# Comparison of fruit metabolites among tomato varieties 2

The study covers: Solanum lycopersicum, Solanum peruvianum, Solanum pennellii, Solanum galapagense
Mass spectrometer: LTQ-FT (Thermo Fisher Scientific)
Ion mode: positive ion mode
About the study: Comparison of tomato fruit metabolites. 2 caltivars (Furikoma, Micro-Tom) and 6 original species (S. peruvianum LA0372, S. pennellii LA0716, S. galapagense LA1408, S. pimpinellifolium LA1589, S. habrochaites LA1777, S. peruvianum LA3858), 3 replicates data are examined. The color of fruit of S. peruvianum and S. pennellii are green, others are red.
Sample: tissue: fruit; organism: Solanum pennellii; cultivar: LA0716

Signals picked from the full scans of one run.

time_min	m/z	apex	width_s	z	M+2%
52.31	601.409	1.4e4	13	-	-
52.35	1125.622	1.5e5	34	1	25
52.35	415.271	6.3e4	15	1	-
52.35	1258.893	1.7e4	13	-	-
52.39	1055.663	1.8e5	13	1	18
52.39	1071.635	1.5e5	15	1	15
52.39	534.368	1.0e5	15	1	-
52.39	1033.635	4.6e4	11	1	-
52.39	1053.153	3.8e4	9	-	-
52.39	892.378	3.5e4	17	1	77
52.39	751.515	2.8e4	13	-	-
52.39	339.687	2.8e4	34	-	-
52.39	794.485	2.3e4	11	2	-
52.39	1071.591	1.9e4	11	-	-
52.39	1078.735	1.8e4	9	-	-
52.39	1230.847	1.6e4	31	-	-
52.39	299.150	1.5e4	9	-	-
52.39	701.453	1.5e4	15	2	-
52.39	548.383	1.2e4	19	-	-
52.39	463.800	1.2e4	11	-	-
52.42	236.184	9.3e4	37	-	-
52.42	1064.721	7.0e4	15	1	-
52.42	555.295	2.6e4	35	-	-
52.50	601.429	2.7e4	16	-	-
52.50	471.297	2.6e4	16	-	-
52.50	581.333	1.6e4	12	-	-
52.50	583.417	1.6e4	14	-	-
52.50	246.660	1.3e4	12	-	-
52.53	309.999	2.7e4	30	-	-
52.53	527.323	1.2e4	10	-	-
52.53	616.445	1.2e4	20	-	-
52.56	576.376	5.6e4	32	1	-
52.56	600.421	3.9e4	16	1	-
52.56	597.305	2.2e4	30	1	-
52.59	541.283	1.4e4	44	-	-
52.65	266.233	1.3e4	130	-	-
52.65	359.746	1.2e4	20	-	-
52.71	381.036	2.5e4	20	-	-
52.77	599.412	5.6e4	28	1	-
52.77	617.422	3.2e4	24	1	-
